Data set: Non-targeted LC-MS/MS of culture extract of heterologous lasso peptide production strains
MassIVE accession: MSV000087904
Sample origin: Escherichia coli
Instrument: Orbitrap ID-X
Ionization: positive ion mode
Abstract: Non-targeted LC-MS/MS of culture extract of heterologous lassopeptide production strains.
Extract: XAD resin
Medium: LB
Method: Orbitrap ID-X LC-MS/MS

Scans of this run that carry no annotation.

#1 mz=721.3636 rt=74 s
m/z 110.073 ... 100.0 | 284.177 ... 21.9 | 266.166 ... 16.4 | 157.100 ... 15.6 | 547.273 ... 14.8 | 156.079 ... 14.6 | 254.166 ... 11.9 | 593.280 ... 11.7 | 575.270 ... 10.3 | 129.104 ... 8.4 | 557.258 ... 7.8 | 529.262 ... 7.1 | 468.267 ... 6.4 | 197.096 ... 6.1 | 420.197 ... 5.9 | 703.366 ... 4.7 | 254.118 ... 4.6 | 225.102 ... 4.5 | 351.178 ... 4.0 | 147.115 ... 3.7 | 294.162 ... 3.6 | 84.082 ... 3.5 | 255.169 ... 3.3 | 185.095 ... 3.0 | 340.168 ... 3.0 | 167.084 ... 3.0 | 371.212 ... 2.9 | 214.123 ... 2.6 | 525.289 ... 2.6 | 224.107 ... 2.6 | 304.147 ... 2.5 | 248.156 ... 2.5 | 130.088 ... 2.3 | 438.208 ... 2.2 | 392.201 ... 2.2 | 127.089 ... 2.0.

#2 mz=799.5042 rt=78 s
m/z 226.119 ... 100.0 | 799.504 ... 85.8 | 444.247 ... 81.5 | 129.102 ... 62.7 | 325.188 ... 43.0 | 572.342 ... 17.6 | 680.447 ... 13.3 | 198.124 ... 11.7 | 228.171 ... 11.5 | 115.086 ... 7.9 | 427.219 ... 6.9 | 356.266 ... 6.0 | 257.197 ... 5.8 | 329.182 ... 5.5 | 453.285 ... 5.2 | 581.379 ... 3.6 | 120.065 ... 3.4 | 347.193 ... 3.2 | 336.203 ... 3.2 | 200.139 ... 3.0 | 354.215 ... 2.9 | 481.277 ... 2.7 | 183.149 ... 2.7 | 609.371 ... 2.5 | 226.157 ... 2.4 | 254.151 ... 2.4 | 228.135 ... 2.3 | 554.333 ... 2.3 | 338.256 ... 2.3 | 308.162 ... 2.1 | 426.235 ... 2.1 | 222.160 ... 2.1 | 343.198 ... 1.9 | 226.093 ... 1.8 | 337.187 ... 1.8 | 297.195 ... 1.7.

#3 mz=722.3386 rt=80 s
m/z 138.057 ... 100.0 | 658.354 ... 76.7 | 260.202 ... 71.3 | 399.160 ... 61.1 | 147.115 ... 48.5 | 463.159 ... 41.7 | 129.104 ... 38.8 | 110.073 ... 33.7 | 219.084 ... 33.6 | 155.084 ... 28.8 | 130.089 ... 22.9 | 86.098 ... 22.2 | 375.232 ... 21.0 | 202.057 ... 19.8 | 328.120 ... 19.7 | 245.082 ... 19.5 | 127.089 ... 17.6 | 84.082 ... 17.0 | 284.130 ... 14.9 | 548.256 ... 14.6 | 504.277 ... 13.3 | 484.251 ... 13.0 | 227.071 ... 12.5 | 392.121 ... 12.2 | 348.130 ... 11.1 | 201.127 ... 11.0 | 277.091 ... 9.3 | 576.252 ... 8.7 | 512.247 ... 8.4 | 242.191 ... 7.4 | 213.091 ... 7.1 | 102.057 ... 6.6 | 357.258 ... 6.3 | 486.266 ... 6.1 | 111.076 ... 6.0 | 251.156 ... 5.7.

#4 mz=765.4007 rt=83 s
m/z 537.289 ... 100.0 | 765.397 ... 74.3 | 175.119 ... 32.5 | 110.071 ... 22.2 | 449.226 ... 16.5 | 466.252 ... 10.4 | 520.261 ... 8.2 | 295.151 ... 7.9 | 252.146 ... 7.6 | 251.151 ... 7.6 | 292.141 ... 7.0 | 309.167 ... 6.4 | 406.220 ... 6.0 | 519.276 ... 5.1 | 158.092 ... 4.7 | 156.077 ... 4.3 | 229.119 ... 4.3 | 203.103 ... 4.1 | 352.174 ... 3.6 | 477.255 ... 3.6 | 392.216 ... 3.5 | 195.087 ... 3.5 | 278.125 ... 3.2 | 141.102 ... 3.1 | 312.178 ... 3.0 | 155.093 ... 3.0 | 363.178 ... 2.9 | 274.130 ... 2.8 | 335.182 ... 2.7 | 591.294 ... 2.6 | 86.096 ... 2.6 | 256.177 ... 2.6 | 172.108 ... 2.5 | 563.293 ... 2.4 | 129.102 ... 2.4 | 748.371 ... 2.3.

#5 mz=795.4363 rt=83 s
m/z 251.151 ... 100.0 | 366.214 ... 74.2 | 234.124 ... 28.7 | 166.061 ... 24.5 | 110.071 ... 17.3 | 203.103 ... 13.0 | 223.156 ... 12.7 | 253.130 ... 7.2 | 235.119 ... 6.9 | 249.099 ... 6.1 | 365.194 ... 5.1 | 366.170 ... 3.8 | 269.161 ... 3.1 | 156.077 ... 3.0 | 207.161 ... 2.8 | 178.134 ... 2.4 | 250.102 ... 2.2 | 86.096 ... 2.1 | 430.230 ... 1.9 | 221.104 ... 1.6 | 233.129 ... 1.5 | 129.102 ... 1.3 | 261.124 ... 1.3 | 348.204 ... 1.3 | 138.066 ... 1.2 | 348.163 ... 1.1 | 116.071 ... 1.0 | 349.170 ... 1.0.

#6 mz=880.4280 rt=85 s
m/z 880.426 ... 100.0 | 652.316 ... 77.7 | 110.071 ... 14.8 | 537.289 ... 11.7 | 564.252 ... 11.2 | 635.288 ... 7.5 | 136.061 ... 7.3 | 410.179 ... 6.6 | 765.398 ... 6.3 | 581.279 ... 5.6 | 519.278 ... 5.6 | 292.140 ... 5.4 | 431.216 ... 5.2 | 277.141 ... 4.7 | 634.305 ... 4.6 | 229.118 ... 4.5 | 195.087 ... 4.2 | 273.119 ... 4.1 | 467.201 ... 3.5 | 747.387 ... 3.3 | 252.145 ... 3.1 | 290.147 ... 2.9 | 335.183 ... 2.8 | 363.177 ... 2.8 | 502.253 ... 2.6 | 863.398 ... 2.6 | 172.107 ... 2.6 | 309.166 ... 2.5 | 178.134 ... 2.5 | 175.118 ... 2.5 | 393.153 ... 2.4 | 334.162 ... 2.4 | 264.144 ... 2.2 | 563.289 ... 2.2 | 180.088 ... 2.2 | 427.204 ... 2.2.

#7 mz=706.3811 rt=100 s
m/z 357.257 ... 100.0 | 642.395 ... 60.5 | 183.153 ... 38.5 | 147.115 ... 30.6 | 129.104 ... 24.2 | 440.296 ... 21.3 | 187.111 ... 19.7 | 260.202 ... 18.0 | 211.148 ... 16.5 | 262.106 ... 15.7 | 130.088 ... 15.6 | 316.194 ... 14.0 | 185.095 ... 13.9 | 418.164 ... 12.5 | 181.100 ... 10.4 | 268.134 ... 10.2 | 518.257 ... 9.8 | 339.245 ... 9.5 | 84.082 ... 8.9 | 350.145 ... 7.5 | 215.144 ... 7.4 | 307.128 ... 7.4 | 110.073 ... 7.3 | 294.188 ... 7.2 | 358.186 ... 7.1 | 86.098 ... 7.1 | 245.101 ... 7.1 | 504.292 ... 6.3 | 290.102 ... 6.3 | 153.105 ... 6.2 | 253.135 ... 6.2 | 235.124 ... 6.2 | 203.106 ... 5.9 | 156.079 ... 5.4 | 171.116 ... 5.4 | 282.149 ... 4.7.

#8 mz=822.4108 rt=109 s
m/z 822.402 ... 100.0 | 231.123 ... 53.4 | 359.181 ... 38.9 | 110.071 ... 37.1 | 490.275 ... 30.2 | 466.221 ... 29.5 | 129.101 ... 21.3 | 223.154 ... 19.7 | 244.128 ... 17.7 | 462.280 ... 17.6 | 605.300 ... 15.9 | 377.192 ... 15.4 | 676.337 ... 14.1 | 251.149 ... 13.9 | 222.123 ... 13.0 | 465.218 ... 12.2 | 357.211 ... 10.8 | 156.076 ... 9.5 | 226.154 ... 8.3 | 583.281 ... 7.6 | 421.173 ... 7.2 | 349.196 ... 7.1 | 464.222 ... 7.0 | 358.214 ... 6.9 | 203.101 ... 6.4 | 804.386 ... 6.3 | 366.175 ... 6.0 | 348.166 ... 5.7 | 147.076 ... 5.3 | 437.214 ... 5.2 | 245.133 ... 4.9 | 211.144 ... 4.6 | 466.285 ... 4.3 | 463.222 ... 4.1 | 402.235 ... 4.1 | 733.367 ... 4.0.

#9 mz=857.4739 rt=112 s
m/z 357.213 ... 100.0 | 244.129 ... 76.0 | 203.103 ... 13.5 | 147.076 ... 12.2 | 211.144 ... 9.7 | 183.149 ... 9.7 | 501.265 ... 9.7 | 299.172 ... 6.5 | 317.146 ... 5.9 | 130.050 ... 4.3 | 157.134 ... 4.3 | 227.103 ... 3.0 | 185.129 ... 2.0 | 300.120 ... 1.7 | 299.135 ... 1.6 | 283.093 ... 1.5 | 441.198 ... 1.3.

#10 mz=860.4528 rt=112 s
m/z 244.130 ... 100.0 | 504.246 ... 38.0 | 357.214 ... 17.4 | 147.077 ... 10.6 | 233.129 ... 6.0 | 227.103 ... 3.8 | 261.124 ... 3.1 | 407.194 ... 3.1 | 130.050 ... 2.9 | 183.150 ... 2.2 | 211.145 ... 1.8.

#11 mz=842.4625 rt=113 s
m/z 357.213 ... 100.0 | 244.130 ... 73.5 | 245.114 ... 32.7 | 147.077 ... 11.7 | 183.150 ... 10.2 | 211.144 ... 9.2 | 486.295 ... 4.9 | 130.050 ... 4.3 | 242.150 ... 2.8 | 227.103 ... 2.7 | 485.273 ... 2.5 | 129.102 ... 2.2 | 229.155 ... 2.1 | 131.118 ... 1.3 | 240.135 ... 1.2 | 225.124 ... 1.1 | 226.119 ... 1.0.

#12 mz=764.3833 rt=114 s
m/z 357.213 ... 100.0 | 244.130 ... 71.7 | 245.114 ... 26.8 | 408.177 ... 24.2 | 147.077 ... 11.3 | 183.150 ... 9.2 | 211.144 ... 8.3 | 130.050 ... 4.8 | 233.129 ... 3.7 | 227.103 ... 3.2 | 261.124 ... 2.7 | 136.076 ... 2.5 | 222.124 ... 1.6 | 764.393 ... 1.5 | 86.096 ... 1.4 | 129.102 ... 1.0.
